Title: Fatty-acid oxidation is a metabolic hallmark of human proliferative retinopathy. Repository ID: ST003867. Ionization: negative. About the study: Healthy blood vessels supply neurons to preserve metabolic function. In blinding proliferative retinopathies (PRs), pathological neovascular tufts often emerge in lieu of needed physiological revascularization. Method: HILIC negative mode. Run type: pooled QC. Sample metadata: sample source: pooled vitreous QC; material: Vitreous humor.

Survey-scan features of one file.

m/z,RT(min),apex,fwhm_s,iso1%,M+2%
142.066,1.61,1.9e5,11,-,-
141.001,1.61,1.6e5,13,-,-
163.068,1.61,1.7e5,2,-,-
186.056,1.62,3.6e5,15,18,-
147.030,1.62,1.7e5,2,-,-
205.054,1.62,1.3e5,2,-,-
90.986,1.62,1.0e6,2,-,-
114.028,1.62,2.2e5,2,-,-
194.940,1.62,1.3e5,1,-,-
212.067,1.63,8.9e5,60,-,-
125.024,1.63,2.5e5,2,-,-
155.002,1.64,3.6e5,28,-,-
141.001,1.64,1.8e5,4,-,-
123.012,1.64,1.5e6,13,-,-
233.078,1.64,2.0e5,11,-,-
90.986,1.65,9.9e5,3,-,-
149.046,1.65,6.9e5,9,-,-
153.065,1.65,1.4e5,11,-,-
133.051,1.66,1.4e5,6,-,-
76.970,1.66,1.3e6,4,-,-
212.083,1.66,7.3e5,15,-,-
193.018,1.66,1.7e5,12,-,-
279.039,1.68,1.2e6,11,-,-
212.086,1.68,8.1e5,48,-,-
130.944,1.68,5.1e5,11,-,-
281.036,1.68,4.4e5,10,15,-
200.057,1.68,2.2e5,10,-,-
303.084,1.68,1.8e5,9,-,-
220.083,1.68,1.6e5,13,-,-
302.045,1.68,3.6e5,9,-,-
85.029,1.69,1.0e6,9,-,-
306.058,1.69,4.2e5,11,-,-
100.934,1.69,7.3e5,2,-,-
114.028,1.69,2.8e5,4,-,-
76.970,1.70,1.2e6,9,-,-
110.025,1.70,1.5e5,12,-,-
94.981,1.70,1.6e6,1,-,-
83.014,1.70,2.3e5,2,-,-
423.126,1.70,2.0e5,6,-,-
112.023,1.70,1.5e5,7,-,-
87.009,1.71,6.6e5,7,-,-
212.061,1.71,3.6e5,11,-,-
280.042,1.71,1.4e5,8,-,-
114.028,1.72,3.4e5,2,-,-
125.024,1.72,3.3e5,3,-,-
238.039,1.72,2.3e5,13,-,-
83.014,1.74,2.5e5,2,-,-
100.934,1.74,7.1e5,3,-,-
141.001,1.74,1.7e5,4,-,-
94.981,1.75,1.4e6,3,-,-
75.009,1.75,1.6e5,19,-,-
212.061,1.75,2.9e5,3,-,-
153.017,1.76,7.5e5,13,5,-
217.048,1.76,9.3e5,14,8,39
125.024,1.77,4.3e5,2,-,-
87.009,1.78,1.1e6,4,-,-
143.021,1.78,1.3e5,15,-,-
114.028,1.78,5.3e5,3,-,-
100.934,1.78,7.9e5,3,-,-
83.014,1.79,4.1e5,4,-,-
179.047,1.79,2.3e5,5,-,-
244.094,1.79,2.0e5,9,-,-
123.012,1.80,9.6e5,6,-,-
212.061,1.80,2.6e5,4,-,-
368.125,1.80,1.6e5,8,-,-
95.014,1.81,1.2e6,5,-,-
183.076,1.81,2.9e5,17,-,-
154.062,1.81,1.8e5,6,-,-
125.024,1.82,8.0e5,3,-,-
83.014,1.82,5.0e5,1,-,-
245.043,1.82,1.3e5,6,-,-
107.035,1.83,6.9e5,4,-,-
369.121,1.83,6.3e5,10,-,-
99.045,1.83,2.1e5,5,-,-
361.136,1.83,1.5e5,11,-,-
83.014,1.83,6.0e5,1,6,-
179.048,1.83,3.1e5,3,-,-
95.014,1.84,1.4e6,2,-,-
112.986,1.84,1.8e5,16,-,-
181.063,1.84,1.4e5,6,-,-
125.024,1.85,9.9e5,2,-,-
212.061,1.85,2.5e5,4,-,-
255.144,1.85,1.8e5,10,-,-
83.014,1.86,7.4e5,1,-,-
121.039,1.86,1.9e5,1,-,-
212.092,1.86,1.7e5,9,-,-
98.036,1.86,1.5e5,7,-,-
141.001,1.86,1.5e5,7,-,-
179.048,1.88,5.5e5,3,-,-
223.020,1.88,3.1e5,14,-,-
170.119,1.88,2.7e5,13,-,-
107.035,1.88,1.2e6,4,-,-
350.182,1.88,2.2e5,6,-,-
235.020,1.88,1.4e5,1,-,-
114.028,1.89,1.5e6,6,-,-
83.014,1.89,8.5e5,2,-,-
164.058,1.89,2.7e5,5,-,-
113.027,1.89,3.2e5,3,-,-
113.028,1.90,2.3e5,4,-,-
277.051,1.90,1.3e5,3,-,-
179.049,1.90,6.2e5,4,-,-
564.346,1.90,1.4e5,4,-,-
83.014,1.91,1.0e6,1,-,-
156.991,1.91,1.8e5,3,-,-
355.107,1.92,1.3e5,1,-,-
309.171,1.92,2.5e5,1,-,-
178.087,1.92,1.9e5,2,-,-
219.034,1.92,1.3e5,3,-,-
173.009,1.93,1.7e5,1,-,-
89.029,1.95,1.5e5,3,-,-
144.038,1.95,1.4e6,7,-,-
212.066,1.95,6.1e5,7,-,-
90.986,1.95,3.3e5,9,-,-
517.160,1.95,2.1e5,5,-,-
239.023,1.96,5.0e5,16,-,-
84.009,1.96,2.6e5,10,-,-
182.064,1.96,1.7e5,8,-,-
179.132,1.97,1.3e5,11,-,-
403.082,1.98,3.3e5,6,-,-
113.020,1.98,2.8e5,4,-,-
325.185,1.98,1.4e5,7,-,-
463.328,1.99,2.6e5,10,-,-
178.980,1.99,1.4e5,2,-,-
83.014,1.99,1.6e6,5,-,-
242.176,1.99,5.6e5,19,-,-
119.038,1.99,4.8e5,2,-,-
75.009,1.99,4.4e5,17,-,-
435.297,1.99,2.3e5,3,-,-
323.044,1.99,1.6e5,3,-,-
225.062,1.99,8.2e5,17,-,-
218.033,1.99,4.4e5,22,-,-
161.053,1.99,2.0e5,5,-,-
86.033,2.00,3.8e5,12,-,-
212.067,2.00,4.5e5,2,-,-
381.102,2.00,2.6e5,6,-,-
299.099,2.01,6.4e5,13,-,-
81.035,2.01,4.8e5,12,-,-
564.133,2.01,2.5e5,7,-,-
201.038,2.01,4.8e5,19,-,-
171.028,2.02,3.8e5,9,-,-
298.990,2.02,2.8e5,18,-,-
403.072,2.02,2.8e5,5,-,-
96.017,2.02,2.5e5,9,-,-
241.082,2.02,2.0e5,3,-,-
83.014,2.02,1.7e6,7,-,-
73.029,2.02,1.4e6,14,-,-
115.040,2.02,8.5e5,16,-,-
87.045,2.02,7.6e5,14,-,-
221.012,2.02,5.1e5,17,-,-
385.062,2.02,2.5e5,3,-,-
384.069,2.03,1.2e6,11,24,-
72.993,2.03,3.0e5,11,-,-
311.169,2.03,1.7e5,6,-,-
528.998,2.03,1.5e5,8,-,-
402.079,2.03,1.6e6,13,-,-
108.996,2.03,1.2e6,1,-,-
121.039,2.03,3.7e5,12,-,-
217.036,2.03,2.0e5,14,-,-
133.051,2.03,1.8e5,2,-,-
264.160,2.03,1.7e5,6,-,-
305.082,2.03,1.3e5,3,-,-
563.130,2.03,1.0e6,11,-,-
269.088,2.03,9.7e5,18,-,-
261.059,2.03,7.7e5,18,-,-
240.081,2.03,7.5e5,12,-,-
221.067,2.03,5.5e5,12,-,-
321.081,2.03,4.6e5,13,-,-
99.009,2.03,3.6e5,12,-,-
479.053,2.03,3.3e5,9,20,-
117.019,2.04,2.0e5,2,-,-
179.064,2.04,1.0e6,14,-,-
97.029,2.04,1.0e6,11,-,-
126.028,2.04,2.1e5,3,-,-
327.182,2.04,1.7e5,3,-,-
103.004,2.04,1.7e5,4,-,-
407.436,2.04,1.4e5,8,-,-
179.063,2.05,1.0e6,11,-,-
150.049,2.05,5.3e5,9,-,-
101.028,2.05,3.1e5,10,-,-
153.188,2.05,2.2e5,16,-,-
547.169,2.05,2.1e5,6,-,-
153.017,2.05,8.9e5,22,-,-
103.040,2.05,1.8e5,2,-,-
228.160,2.05,1.7e5,3,-,-
419.087,2.05,1.6e5,3,-,-
280.979,2.05,1.6e5,6,-,-
374.146,2.06,1.6e5,2,-,-
99.749,2.06,1.4e5,16,-,-
714.365,2.06,1.4e5,15,-,-
216.036,2.07,1.4e6,24,-,-
157.037,2.07,6.3e5,7,-,-
163.050,2.07,3.9e5,12,-,-
161.039,2.07,2.2e5,2,-,-
88.004,2.07,1.3e5,6,-,-
99.045,2.07,5.7e5,14,-,-
113.020,2.07,3.2e5,1,-,-
116.072,2.08,2.0e5,2,-,-
179.070,2.08,1.6e5,5,-,-
225.080,2.08,1.3e5,2,-,-
212.064,2.08,5.8e5,4,-,-
369.111,2.08,3.1e5,9,-,-
100.156,2.08,2.5e5,17,-,-
194.082,2.09,1.2e6,13,13,-
79.650,2.09,2.8e5,17,-,-
265.148,2.09,2.4e5,6,-,-
97.029,2.09,6.8e5,4,-,-
309.171,2.09,2.9e5,11,-,-
101.029,2.09,1.8e5,3,-,-
275.054,2.10,3.0e5,6,-,-
217.038,2.10,1.5e5,7,-,-
124.004,2.10,1.3e5,5,-,-
155.002,2.10,2.9e5,3,-,-
156.991,2.10,1.6e5,4,-,-
108.996,2.11,1.6e6,3,-,-
368.109,2.11,1.2e6,19,-,-
242.052,2.11,1.1e6,28,-,-
293.176,2.11,2.8e5,7,17,-
113.029,2.11,2.3e5,4,-,-
264.073,2.11,1.4e5,3,-,-
105.019,2.13,3.7e5,44,-,-
255.144,2.13,1.8e5,5,-,-
205.160,2.13,1.8e5,20,-,-
212.092,2.13,1.5e5,13,-,-
158.912,2.14,3.9e5,8,-,-
99.045,2.14,2.6e5,3,-,-
347.075,2.14,1.3e5,5,-,-
245.067,2.14,2.0e5,3,-,-
137.036,2.15,2.3e5,12,-,-
212.065,2.15,5.9e5,4,-,-
94.981,2.16,1.2e6,7,-,-
154.034,2.16,1.4e5,5,-,-
141.001,2.16,1.3e5,2,-,-
244.059,2.17,1.3e5,8,-,-
183.041,2.17,1.3e5,5,-,-
76.970,2.18,9.8e5,6,-,-
179.066,2.18,1.3e5,1,-,-
153.031,2.19,1.4e6,9,-,-
90.986,2.20,7.3e5,5,-,-
212.065,2.20,6.3e5,24,-,-
175.035,2.20,1.4e5,6,-,-
212.057,2.20,1.3e5,5,-,-
238.039,2.20,1.3e5,4,-,-
177.040,2.21,7.0e5,4,-,-
212.086,2.21,6.6e5,19,-,-
100.934,2.22,6.7e5,3,-,-
153.017,2.22,2.7e5,3,-,-
123.012,2.22,8.3e5,4,-,-
141.001,2.24,1.3e5,9,-,-
119.017,2.25,5.8e5,6,-,-
90.986,2.27,8.3e5,5,-,-
241.093,2.27,2.0e5,10,-,-
101.024,2.28,1.4e6,5,-,-
130.087,2.29,8.8e5,2,-,-
109.996,2.29,2.6e5,36,-,-
168.963,2.29,1.4e6,6,-,-
177.040,2.30,1.1e6,5,-,-
100.934,2.30,6.4e5,6,-,-
175.035,2.30,1.9e5,7,-,-
123.012,2.30,9.1e5,14,-,-
250.108,2.30,1.3e5,2,-,-
168.963,2.31,1.5e6,29,-,-
169.963,2.31,1.7e5,11,-,-
86.000,2.31,5.8e5,45,-,-
73.029,2.31,1.6e5,13,-,-
105.989,2.31,1.5e5,15,-,-
146.966,2.31,1.5e5,9,-,-
260.956,2.31,1.3e5,12,-,-
175.051,2.31,2.1e5,7,-,-
227.202,2.31,1.6e5,18,-,-
202.986,2.32,1.8e5,14,-,-
76.970,2.32,1.7e6,9,-,-
128.072,2.33,3.1e5,8,-,-
312.987,2.33,1.4e5,11,-,-
310.902,2.33,1.3e5,10,-,-
90.986,2.35,9.1e5,5,-,-
119.017,2.35,7.3e5,6,-,-
214.079,2.35,2.8e5,23,-,-
129.019,2.35,2.5e5,3,-,-
345.014,2.35,1.6e5,14,-,-
131.091,2.35,5.0e5,2,-,-
144.103,2.35,1.3e5,6,-,-
110.993,2.36,1.7e5,9,-,-
299.063,2.37,4.1e5,39,-,-
212.058,2.37,1.9e5,2,-,-
76.970,2.38,1.7e6,3,-,-
187.977,2.38,1.4e5,35,-,-
100.934,2.38,6.0e5,1,-,-
129.019,2.38,3.0e5,2,-,-
90.986,2.38,8.9e5,4,-,-
254.961,2.39,2.5e5,14,-,-
188.978,2.40,1.7e5,13,-,-
77.970,2.41,1.3e5,13,-,-
121.030,2.42,1.5e5,17,-,-
130.082,2.43,3.2e5,3,-,-
85.029,2.44,1.4e5,1,-,-
130.062,2.45,7.6e5,3,-,-
100.934,2.45,5.7e5,5,-,-
379.083,2.45,2.3e5,13,-,-
179.048,2.45,1.8e5,4,-,-
212.067,2.45,8.0e5,20,-,-
326.146,2.45,2.1e5,5,-,-
85.029,2.46,1.5e5,1,-,-
226.075,2.46,1.7e5,2,-,-
161.046,2.47,1.3e6,14,-,-
239.023,2.47,3.4e5,12,-,-
201.038,2.47,1.4e5,9,-,-
76.970,2.47,1.6e6,4,-,-
283.164,2.47,2.6e5,5,-,-
184.095,2.47,2.3e5,9,-,-
175.036,2.47,2.1e5,17,-,-
213.094,2.47,2.0e5,7,-,-
342.159,2.49,1.1e6,9,-,-
356.175,2.49,7.1e5,8,-,-
304.053,2.49,6.4e5,9,-,-
155.002,2.49,6.2e5,33,-,-
318.068,2.49,2.9e5,8,-,-
132.092,2.49,2.9e5,7,-,-
401.131,2.49,6.0e5,13,-,-
404.105,2.49,5.5e5,16,-,-
283.139,2.49,2.5e5,9,-,-
85.029,2.49,1.6e5,2,-,-
96.977,2.49,1.3e5,6,-,-
359.120,2.50,2.3e5,8,-,-
212.067,2.50,8.0e5,1,-,-
377.086,2.50,7.4e5,16,-,-
400.092,2.50,3.3e5,17,-,-
175.050,2.50,1.9e5,6,-,-
179.064,2.50,1.9e5,6,-,-
343.163,2.50,1.9e5,5,-,-
179.048,2.51,2.0e5,4,-,-
156.103,2.51,1.3e5,6,-,-
212.083,2.51,4.6e5,14,-,-
341.109,2.52,7.5e5,17,-,-
221.012,2.52,6.7e5,12,-,-
472.179,2.52,4.3e5,7,-,-
261.059,2.53,2.7e5,12,-,-
179.048,2.53,1.9e5,4,-,-
175.037,2.53,1.8e5,2,-,-
255.017,2.53,1.3e5,3,-,-
119.017,2.54,7.8e5,12,-,-
142.020,2.54,6.5e5,2,-,-
173.009,2.54,2.6e5,26,-,-
179.050,2.54,1.7e5,2,-,-
212.067,2.54,9.6e5,3,-,-
212.061,2.55,2.1e5,9,-,-
241.082,2.55,1.8e5,7,-,-
100.934,2.55,6.0e5,6,-,-
212.065,2.55,3.3e5,4,-,-
225.062,2.55,2.5e5,11,-,-
310.126,2.55,1.6e5,8,-,-
283.114,2.56,7.0e5,8,-,-
199.171,2.56,1.4e5,1,-,-
112.052,2.56,2.0e5,7,-,-
212.067,2.56,9.7e5,2,-,-
130.090,2.58,6.0e5,2,12,-
175.051,2.58,2.5e5,8,-,-
85.029,2.58,1.3e5,4,-,-
116.072,2.59,9.4e5,2,-,-
214.079,2.59,2.6e5,24,-,-
188.021,2.59,1.3e5,6,-,-
76.970,2.60,1.7e6,3,-,-
152.044,2.60,3.8e5,11,-,-
175.035,2.60,2.1e5,4,-,-
119.017,2.60,7.9e5,4,-,-
246.940,2.60,6.4e5,33,-,-
212.067,2.61,8.5e5,6,-,-
174.955,2.61,1.0e6,33,-,-
249.038,2.61,2.2e5,17,-,-
76.970,2.62,1.4e6,2,-,-
95.980,2.62,2.1e5,31,-,-
234.921,2.62,1.6e5,15,-,-
155.947,2.62,3.7e5,34,-,-
173.958,2.63,1.5e6,33,-,-
188.971,2.63,7.2e5,37,-,-
249.977,2.63,2.7e5,33,-,-
286.047,2.63,1.7e5,14,-,-
117.075,2.64,5.3e5,2,-,-
233.924,2.64,2.3e5,12,-,-
71.014,2.65,2.8e5,5,-,-
174.962,2.65,2.4e5,30,-,-
285.047,2.65,1.7e6,37,-,-
232.925,2.65,1.4e6,32,-,-
187.973,2.65,1.1e6,37,-,-
217.003,2.65,7.4e5,50,-,-
232.979,2.65,5.3e5,20,-,-
196.994,2.65,3.7e5,34,-,-
125.018,2.65,2.8e5,4,-,-
254.961,2.65,2.4e5,20,-,-
246.995,2.65,2.1e5,35,-,-
330.998,2.65,2.0e5,14,-,-
292.946,2.65,1.7e5,11,-,-
292.891,2.65,1.6e5,12,-,-
312.987,2.65,1.3e5,8,-,-
76.970,2.66,1.6e6,1,-,-
208.935,2.66,2.2e5,10,-,-
220.119,2.66,3.3e5,10,-,-
156.944,2.67,2.5e5,35,-,-
212.061,2.67,2.1e5,2,-,-
381.232,2.67,1.4e5,3,-,-
514.303,2.67,1.3e5,6,-,-
